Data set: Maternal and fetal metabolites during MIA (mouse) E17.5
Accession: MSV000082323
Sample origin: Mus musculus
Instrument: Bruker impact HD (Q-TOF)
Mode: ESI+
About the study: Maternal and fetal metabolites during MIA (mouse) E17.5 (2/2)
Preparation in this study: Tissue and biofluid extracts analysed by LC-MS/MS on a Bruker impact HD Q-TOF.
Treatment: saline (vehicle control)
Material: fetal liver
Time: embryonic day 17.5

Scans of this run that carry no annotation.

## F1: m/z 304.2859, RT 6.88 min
mz, rel_int
81.038, 16
91.054, 10
113.064, 10
120.062, 16
131.003, 12
169.016, 12
184.076, 7
184.214, 13
196.045, 8
222.115, 10
226.887, 5
242.039, 12
242.105, 11
243.866, 7
244.212, 6
246.990, 14
256.952, 8
259.074, 7
260.012, 11
260.992, 9
267.871, 10
268.959, 7
271.022, 12
281.140, 10
301.068, 11
301.825, 5
302.271, 9
304.288, 100

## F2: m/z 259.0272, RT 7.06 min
mz, rel_int
85.009, 8
131.001, 54
149.013, 68
163.029, 10
163.095, 12
166.977, 23
167.024, 28
167.065, 14
175.025, 12
175.818, 8
177.028, 16
184.990, 58
185.038, 6
187.033, 7
201.062, 17
202.999, 12
203.112, 12
205.005, 7
212.242, 11
219.179, 21
223.052, 100
224.059, 8
225.005, 8
236.120, 60
239.055, 12
240.264, 23
241.052, 12
259.024, 34

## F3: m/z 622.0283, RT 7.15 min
mz, rel_int
77.020, 2
136.065, 2
184.076, 2
210.917, 3
228.240, 2
233.004, 2
241.960, 2
245.932, 2
246.922, 4
267.939, 5
268.920, 3
272.945, 2
291.945, 3
309.956, 2
311.953, 3
393.980, 5
411.987, 2
413.972, 2
449.952, 2
455.988, 5
477.989, 5
519.994, 3
538.935, 2
540.005, 9
541.094, 2
560.980, 3
583.233, 2
622.030, 100

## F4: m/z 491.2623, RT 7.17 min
mz, rel_int
111.017, 9
112.993, 9
192.068, 18
237.004, 8
243.154, 9
259.991, 9
291.101, 11
298.956, 13
317.081, 10
325.941, 9
344.078, 9
346.998, 9
373.048, 12
400.286, 9
402.132, 12
407.987, 11
408.926, 11
409.083, 10
422.996, 13
428.526, 9
429.710, 9
455.996, 9
464.130, 14
479.682, 18
482.039, 10
488.236, 9
488.699, 25
491.263, 100

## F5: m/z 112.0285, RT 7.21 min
mz, rel_int
75.041, 7
78.974, 9
79.076, 5
84.014, 12
86.016, 5
88.004, 7
88.029, 9
93.021, 17
97.006, 7
98.006, 9
100.941, 3
103.026, 8
106.014, 15
107.015, 7
109.016, 3
112.029, 100

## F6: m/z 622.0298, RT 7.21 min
mz, rel_int
146.021, 3
248.916, 2
282.283, 4
287.948, 7
292.948, 2
324.293, 2
331.953, 3
337.114, 3
353.960, 4
357.965, 3
370.986, 3
393.978, 3
396.318, 5
415.984, 5
426.331, 5
436.955, 4
444.959, 2
470.487, 2
475.991, 5
478.922, 2
540.009, 13
559.372, 2
588.361, 3
606.372, 3
607.390, 3
610.164, 2
619.407, 8
622.032, 100

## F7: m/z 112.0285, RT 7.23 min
mz, rel_int
75.043, 8
84.015, 9
88.005, 19
90.012, 12
90.948, 11
93.021, 74
99.021, 53
100.012, 12
102.026, 12
109.019, 7
112.030, 100

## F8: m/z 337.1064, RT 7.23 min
mz, rel_int
95.077, 8
119.089, 9
130.997, 5
143.105, 6
159.114, 8
169.019, 11
177.127, 7
177.941, 9
184.070, 4
184.987, 5
185.097, 5
215.093, 6
233.048, 9
237.938, 13
260.907, 7
260.986, 7
263.010, 6
280.051, 10
285.089, 5
291.139, 8
292.017, 6
292.705, 6
306.984, 6
319.196, 5
320.833, 7
335.183, 5
335.221, 18
337.109, 100

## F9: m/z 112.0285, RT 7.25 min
mz, rel_int
84.000, 7
90.014, 7
93.020, 63
98.917, 7
99.021, 13
112.028, 100

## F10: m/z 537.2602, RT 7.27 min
mz, rel_int
119.086, 100
120.093, 7
123.055, 89
124.058, 10
135.080, 26
184.075, 5
281.138, 11
415.213, 77
416.218, 16

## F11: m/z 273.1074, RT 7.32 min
mz, rel_int
93.020, 10
111.018, 16
113.017, 13
117.017, 13
119.087, 54
126.026, 33
131.003, 22
135.078, 40
136.082, 10
139.033, 10
147.005, 11
148.041, 35
149.013, 24
156.045, 16
157.045, 9
167.025, 11
192.026, 10
203.013, 13
206.069, 49
207.078, 13
209.035, 20
215.077, 18
221.036, 10
227.062, 14
245.089, 16
246.092, 10
254.103, 33
273.105, 100

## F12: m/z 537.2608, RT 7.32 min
mz, rel_int
119.086, 100
120.089, 9
123.055, 91
124.058, 8
133.065, 6
135.080, 26
136.084, 4
184.077, 6
281.140, 21
415.213, 68
416.212, 24

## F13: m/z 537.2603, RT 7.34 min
mz, rel_int
119.086, 78
120.086, 6
123.055, 100
124.058, 6
135.081, 29
281.146, 12
415.212, 65
416.217, 17
417.223, 4

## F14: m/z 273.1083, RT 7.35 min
mz, rel_int
95.089, 7
117.022, 18
119.086, 36
123.116, 7
126.025, 18
135.079, 40
139.034, 30
148.042, 24
149.015, 13
156.047, 16
159.050, 11
167.025, 7
169.055, 11
177.092, 7
178.062, 8
179.061, 10
179.146, 10
203.059, 8
206.074, 78
214.220, 8
227.086, 8
236.092, 50
242.179, 8
245.091, 26
254.102, 8
254.167, 14
264.160, 10
273.108, 100

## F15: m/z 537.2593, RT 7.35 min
mz, rel_int
87.047, 5
107.084, 7
119.086, 92
120.096, 5
123.055, 92
124.060, 14
125.057, 6
128.065, 13
135.077, 23
145.053, 6
173.099, 6
177.092, 6
184.077, 12
281.136, 25
306.251, 6
313.274, 7
385.074, 6
415.209, 100
416.210, 25
420.909, 5
439.180, 6
451.210, 5
457.942, 6
495.761, 6
497.106, 7
506.830, 7
523.216, 6
534.234, 5

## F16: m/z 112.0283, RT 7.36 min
mz, rel_int
79.027, 6
84.015, 11
93.016, 19
99.020, 56
106.010, 8
112.028, 100

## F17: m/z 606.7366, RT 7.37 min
mz, rel_int
131.087, 13
145.046, 19
170.029, 18
185.079, 16
188.095, 41
194.117, 17
219.019, 19
227.071, 14
241.302, 18
263.059, 17
356.442, 13
368.146, 14
379.166, 13
414.506, 13
437.188, 13
444.763, 13
450.000, 13
497.998, 14
503.188, 27
504.233, 13
508.208, 15
516.698, 27
521.204, 37
525.706, 18
578.981, 14
597.731, 32
598.732, 20
606.730, 100

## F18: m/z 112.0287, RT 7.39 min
mz, rel_int
75.010, 4
82.980, 2
84.012, 2
88.022, 3
93.020, 31
97.027, 5
99.020, 20
99.106, 5
103.026, 5
106.013, 5
106.030, 5
112.028, 100

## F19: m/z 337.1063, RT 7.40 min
mz, rel_int
149.016, 27
151.145, 7
167.016, 7
184.075, 9
202.127, 10
213.950, 11
217.926, 7
222.926, 12
223.115, 13
236.176, 13
245.034, 6
263.048, 7
269.131, 12
270.952, 6
276.107, 8
280.945, 10
282.896, 6
284.113, 11
286.029, 17
293.116, 11
299.001, 7
300.010, 10
301.047, 7
332.976, 8
335.156, 8
335.202, 11
335.221, 12
337.106, 100

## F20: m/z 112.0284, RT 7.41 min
mz, rel_int
75.008, 2
84.006, 3
88.000, 1
88.024, 3
90.014, 5
90.946, 2
93.003, 5
93.022, 14
97.010, 5
99.021, 23
100.013, 4
103.022, 3
106.012, 2
106.029, 2
108.025, 5
109.017, 3
112.028, 100

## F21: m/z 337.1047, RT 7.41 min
mz, rel_int
130.999, 6
163.020, 5
164.081, 6
173.090, 3
175.146, 5
184.076, 5
218.170, 6
238.129, 9
251.091, 8
258.958, 6
268.864, 6
285.122, 4
293.900, 9
299.119, 7
301.980, 3
319.285, 4
335.021, 6
335.104, 3
335.222, 23
337.107, 100

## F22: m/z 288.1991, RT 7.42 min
mz, rel_int
95.082, 43
98.066, 53
101.041, 30
106.086, 53
144.080, 53
167.143, 47
175.056, 66
177.068, 43
184.211, 100
191.015, 30
208.964, 47
214.102, 68
220.025, 70
222.860, 45
227.013, 53
230.995, 55
245.107, 77
268.264, 75
269.166, 53
278.129, 70
286.275, 49
286.313, 51

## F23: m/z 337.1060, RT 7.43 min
mz, rel_int
85.102, 7
107.049, 9
124.999, 6
149.015, 12
155.036, 8
161.135, 8
167.028, 8
187.987, 11
191.144, 11
201.985, 12
225.209, 7
226.256, 6
241.993, 9
247.099, 12
248.061, 8
249.990, 9
250.952, 10
270.967, 6
273.086, 8
281.029, 13
284.251, 7
291.118, 9
293.091, 13
294.220, 13
300.194, 10
329.165, 13
335.218, 20
337.107, 100

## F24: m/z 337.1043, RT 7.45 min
mz, rel_int
98.985, 9
115.034, 13
123.044, 6
129.075, 7
134.007, 8
148.122, 12
148.998, 8
150.971, 6
161.020, 8
170.993, 8
177.010, 5
184.014, 9
208.134, 5
223.118, 5
234.190, 6
245.029, 5
248.067, 7
253.160, 6
254.980, 7
258.966, 6
264.910, 5
281.130, 5
290.202, 7
310.726, 7
335.064, 8
335.218, 17
335.284, 8
337.106, 100

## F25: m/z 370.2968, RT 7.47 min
mz, rel_int
85.029, 28
93.069, 11
137.131, 9
147.115, 9
149.011, 8
169.017, 7
192.954, 7
203.183, 8
222.942, 12
255.157, 11
257.032, 12
258.048, 9
259.040, 10
260.328, 12
268.270, 7
280.978, 9
310.313, 10
311.069, 9
314.907, 10
323.257, 7
325.033, 14
338.982, 9
346.002, 7
354.295, 11
368.226, 11
368.256, 10
368.700, 11
370.300, 100

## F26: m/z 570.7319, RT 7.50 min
mz, rel_int
81.069, 12
85.027, 15
94.878, 7
145.046, 21
145.132, 8
184.073, 10
188.091, 10
219.023, 12
264.068, 7
279.047, 10
313.281, 20
399.095, 8
407.765, 10
411.126, 7
449.199, 19
467.216, 13
471.722, 8
480.700, 13
481.195, 10
489.698, 38
490.212, 8
525.704, 21
526.197, 9
526.511, 13
534.253, 9
561.733, 11
562.221, 8
570.734, 100

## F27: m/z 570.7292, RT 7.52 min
mz, rel_int
85.027, 6
156.047, 6
170.080, 6
172.952, 6
182.037, 5
184.076, 11
219.020, 12
228.978, 6
239.241, 7
255.018, 6
311.266, 7
313.273, 18
314.285, 8
328.063, 6
350.034, 6
383.213, 6
449.195, 7
467.213, 6
489.705, 33
490.204, 18
508.666, 7
523.685, 6
526.502, 9
527.002, 8
534.254, 6
553.279, 9
561.731, 19
570.729, 100

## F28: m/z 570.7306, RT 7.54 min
mz, rel_int
177.091, 9
184.076, 24
201.012, 11
219.012, 18
221.988, 15
242.055, 11
254.052, 13
258.002, 9
295.150, 9
311.258, 25
313.277, 9
314.276, 9
351.416, 8
365.031, 9
489.710, 25
490.200, 16
514.049, 9
526.501, 16
534.243, 13
543.938, 9
552.510, 9
553.221, 9
553.749, 12
561.725, 27
562.229, 24
567.750, 11
568.282, 9
570.726, 100

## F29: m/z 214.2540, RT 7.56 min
mz, rel_int
84.960, 5
144.000, 9
149.940, 4
152.998, 7
162.008, 6
171.988, 8
176.095, 12
176.961, 8
183.024, 4
184.990, 10
192.995, 8
214.256, 100

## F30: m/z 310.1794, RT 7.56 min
mz, rel_int
83.088, 7
99.987, 8
126.092, 8
140.014, 10
154.007, 6
157.978, 10
167.016, 9
175.036, 6
177.008, 6
197.018, 8
205.068, 10
217.100, 9
227.747, 9
245.002, 6
263.048, 6
264.970, 5
265.262, 8
267.088, 5
286.048, 5
299.679, 9
303.185, 8
308.141, 6
308.219, 8
310.180, 100

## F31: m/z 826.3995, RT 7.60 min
mz, rel_int
122.057, 7
123.080, 6
133.104, 13
152.031, 8
152.070, 15
170.082, 6
184.075, 17
188.094, 13
220.037, 10
294.075, 12
350.144, 8
361.271, 43
362.281, 22
437.193, 17
562.291, 23
563.308, 9
580.305, 76
581.313, 27
610.271, 6
610.317, 10
611.313, 10
628.321, 11
629.331, 8
646.344, 7
790.387, 17
808.384, 12
809.401, 9
826.397, 100

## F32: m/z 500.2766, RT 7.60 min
mz, rel_int
98.984, 12
133.101, 9
136.058, 6
155.013, 10
157.108, 6
170.080, 6
184.077, 38
199.153, 6
224.106, 6
229.989, 6
243.026, 6
312.267, 7
314.262, 6
359.264, 31
370.994, 8
415.997, 6
417.671, 7
437.191, 9
439.228, 6
443.687, 6
445.743, 8
454.208, 8
482.272, 13
488.692, 10
490.742, 6
497.338, 6
498.274, 6
500.281, 100

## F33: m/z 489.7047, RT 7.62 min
mz, rel_int
125.002, 21
127.037, 6
145.052, 9
165.916, 8
184.074, 100
188.090, 9
208.057, 5
220.034, 6
239.996, 7
242.986, 7
282.279, 6
294.011, 6
306.005, 6
313.274, 9
351.150, 8
377.658, 6
394.134, 6
399.144, 5
408.680, 10
409.148, 6
440.997, 5
443.252, 6
444.681, 13
480.702, 12
481.197, 11
483.254, 10
483.751, 16
489.706, 71

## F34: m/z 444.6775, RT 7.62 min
mz, rel_int
109.102, 13
118.074, 12
118.924, 16
125.000, 21
138.944, 11
149.002, 11
170.075, 12
184.078, 43
209.138, 17
226.104, 14
229.995, 12
240.240, 12
241.194, 13
256.003, 16
262.330, 12
267.211, 12
276.002, 11
298.106, 14
306.005, 17
329.167, 12
332.018, 14
347.066, 12
353.210, 18
374.195, 12
401.077, 12
401.681, 13
442.305, 16
444.679, 100

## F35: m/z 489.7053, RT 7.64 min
mz, rel_int
112.031, 7
127.040, 11
131.046, 9
166.042, 7
184.074, 100
192.962, 11
197.997, 7
221.983, 10
233.053, 10
308.095, 23
309.113, 9
313.269, 18
364.829, 7
367.121, 7
408.681, 13
415.162, 8
420.753, 8
437.185, 7
445.181, 9
449.198, 19
467.195, 13
480.691, 10
481.201, 8
483.221, 8
483.267, 9
487.233, 8
487.316, 9
489.702, 95

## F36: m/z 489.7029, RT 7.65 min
mz, rel_int
125.032, 7
142.035, 6
179.049, 11
184.073, 100
208.100, 6
228.977, 7
233.055, 9
246.990, 7
308.091, 23
310.100, 6
313.276, 17
314.021, 6
314.274, 10
320.015, 7
368.151, 7
380.036, 12
408.677, 9
409.128, 8
436.179, 7
457.688, 6
475.209, 7
475.349, 7
480.702, 29
481.199, 14
483.245, 20
483.748, 22
487.318, 9
489.708, 90

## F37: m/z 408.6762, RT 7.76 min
mz, rel_int
136.933, 9
137.061, 4
138.058, 4
169.032, 5
179.049, 4
184.078, 15
188.092, 10
194.082, 5
207.974, 5
209.984, 4
210.969, 6
284.024, 4
295.168, 7
306.019, 4
313.281, 7
314.275, 5
314.290, 5
323.653, 5
335.159, 10
348.967, 4
350.141, 6
355.879, 4
378.670, 5
380.027, 4
399.677, 14
400.215, 5
406.341, 7
408.680, 100

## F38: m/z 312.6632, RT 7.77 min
mz, rel_int
85.101, 38
96.090, 19
100.075, 39
106.084, 28
125.002, 20
149.060, 26
153.130, 25
159.050, 36
180.098, 27
184.067, 24
188.944, 19
190.963, 19
222.000, 23
226.250, 20
239.044, 53
247.996, 29
261.001, 26
265.913, 27
267.128, 24
275.707, 26
275.960, 20
276.117, 20
276.143, 32
287.158, 19
287.837, 19
296.295, 100
300.671, 34
309.117, 24

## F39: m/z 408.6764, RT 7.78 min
mz, rel_int
129.978, 5
136.932, 11
138.139, 4
154.933, 4
162.022, 4
167.145, 5
179.044, 6
184.070, 19
188.093, 8
205.990, 4
228.986, 7
232.905, 4
295.175, 5
313.276, 7
314.032, 4
350.149, 5
358.196, 4
359.010, 6
362.034, 4
363.694, 4
365.116, 4
376.672, 5
390.043, 4
393.170, 5
399.202, 4
399.669, 15
400.171, 5
408.679, 100

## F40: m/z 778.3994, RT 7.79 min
mz, rel_int
122.062, 8
152.070, 8
170.081, 8
184.073, 6
188.093, 18
220.039, 12
294.081, 8
313.275, 86
314.277, 18
514.296, 14
515.310, 4
532.305, 66
533.308, 20
562.318, 10
580.317, 5
581.323, 3
742.374, 7
743.387, 4
760.390, 8
761.389, 5
778.399, 100

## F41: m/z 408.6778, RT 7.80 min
mz, rel_int
121.103, 8
122.062, 8
125.000, 11
136.931, 8
161.967, 12
172.986, 15
184.081, 16
185.108, 10
188.093, 13
189.174, 10
190.003, 8
190.963, 10
200.044, 11
228.981, 12
240.079, 9
249.036, 10
258.000, 18
302.698, 8
309.704, 12
347.209, 11
348.109, 10
350.152, 16
364.657, 14
370.066, 14
375.199, 11
395.115, 14
399.683, 15
408.681, 100

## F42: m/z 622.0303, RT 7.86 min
mz, rel_int
98.984, 5
105.069, 7
119.086, 7
133.099, 5
135.079, 6
173.023, 5
184.074, 5
267.941, 6
269.230, 8
287.236, 9
287.956, 5
290.931, 5
313.268, 5
317.069, 6
331.954, 6
335.071, 8
361.275, 65
362.272, 13
393.974, 12
413.976, 5
497.176, 5
540.017, 9
558.012, 6
587.230, 5
593.281, 5
603.290, 9
619.288, 8
622.028, 100

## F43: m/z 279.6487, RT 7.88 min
mz, rel_int
83.083, 55
96.087, 42
99.081, 51
104.108, 47
131.001, 51
133.063, 67
162.925, 55
166.061, 64
168.983, 49
179.038, 49
179.088, 33
179.110, 60
181.022, 40
184.073, 100
185.043, 45
191.020, 53
192.951, 65
198.973, 33
206.979, 60
210.960, 58
222.122, 58
240.099, 80
240.281, 58
244.216, 42
249.154, 49
250.113, 33

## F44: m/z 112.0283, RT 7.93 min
mz, rel_int
88.006, 16
88.023, 11
90.009, 7
93.003, 10
93.020, 42
98.002, 7
99.018, 12
103.020, 9
112.029, 100

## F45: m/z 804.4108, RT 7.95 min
mz, rel_int
122.060, 9
140.070, 9
145.051, 5
152.073, 5
153.074, 5
184.076, 25
188.090, 14
220.036, 9
294.073, 7
339.290, 90
340.289, 15
368.153, 4
391.247, 7
437.201, 6
558.229, 6
558.322, 53
559.321, 19
560.340, 5
570.309, 5
588.338, 14
589.341, 6
606.339, 5
642.550, 5
687.215, 6
768.399, 12
769.410, 5
786.407, 13
804.411, 100

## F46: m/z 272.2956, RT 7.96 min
mz, rel_int
118.922, 6
136.936, 3
148.038, 3
153.024, 5
154.920, 2
154.940, 10
157.080, 3
171.036, 2
172.956, 5
179.137, 3
190.962, 12
193.040, 5
199.169, 3
210.943, 3
210.972, 4
213.066, 3
228.978, 5
230.899, 4
246.995, 4
254.270, 2
262.112, 5
272.297, 100

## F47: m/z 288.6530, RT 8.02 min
mz, rel_int
81.069, 45
104.105, 35
124.999, 88
136.936, 43
154.941, 70
172.951, 38
175.032, 38
181.008, 35
183.042, 38
184.073, 100
187.919, 35
190.964, 35
198.968, 36
210.969, 32
213.935, 43
214.938, 38
225.990, 35
227.017, 35
240.103, 42
247.129, 39
249.076, 51
257.955, 32
262.024, 58
269.193, 39
272.017, 32
274.017, 78
287.136, 43

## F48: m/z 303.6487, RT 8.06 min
mz, rel_int
86.094, 27
95.091, 42
104.107, 68
109.096, 26
119.077, 29
124.999, 42
129.072, 33
135.120, 27
136.930, 52
145.103, 50
162.944, 32
167.022, 35
169.009, 30
184.071, 100
187.029, 31
198.963, 35
212.240, 28
224.107, 26
228.964, 28
234.994, 27
236.976, 31
237.087, 27
240.096, 42
245.129, 29
246.995, 63
264.055, 30
275.254, 31
294.117, 26

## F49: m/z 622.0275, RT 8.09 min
mz, rel_int
104.094, 3
159.098, 3
184.075, 7
246.919, 4
247.932, 4
248.918, 4
265.945, 3
267.941, 3
287.946, 5
293.042, 3
314.683, 4
329.956, 4
361.278, 7
363.287, 7
392.667, 3
395.963, 4
411.981, 3
415.981, 4
455.993, 4
457.986, 3
475.984, 9
477.991, 7
540.002, 11
554.742, 4
558.017, 3
611.295, 3
616.817, 3
622.029, 100

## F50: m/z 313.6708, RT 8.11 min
mz, rel_int
84.089, 9
85.100, 12
111.066, 9
118.925, 7
124.996, 13
126.103, 8
131.002, 11
148.038, 7
158.042, 12
163.016, 7
167.086, 7
181.027, 9
184.073, 35
185.140, 7
191.058, 7
203.189, 7
221.008, 10
229.205, 7
239.041, 7
240.097, 32
276.900, 7
277.157, 31
292.816, 10
296.298, 63
297.269, 8
297.298, 22
302.962, 8
313.668, 100

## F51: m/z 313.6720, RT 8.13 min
mz, rel_int
105.107, 10
106.086, 14
131.001, 18
134.104, 9
149.009, 19
149.060, 16
162.948, 14
184.072, 62
185.065, 9
190.967, 19
198.964, 11
199.979, 9
200.192, 12
210.893, 12
221.941, 9
225.039, 11
240.097, 40
247.988, 11
256.006, 12
268.158, 10
276.773, 19
277.160, 22
287.157, 10
295.207, 13
296.296, 81
297.164, 13
297.298, 31
313.671, 100
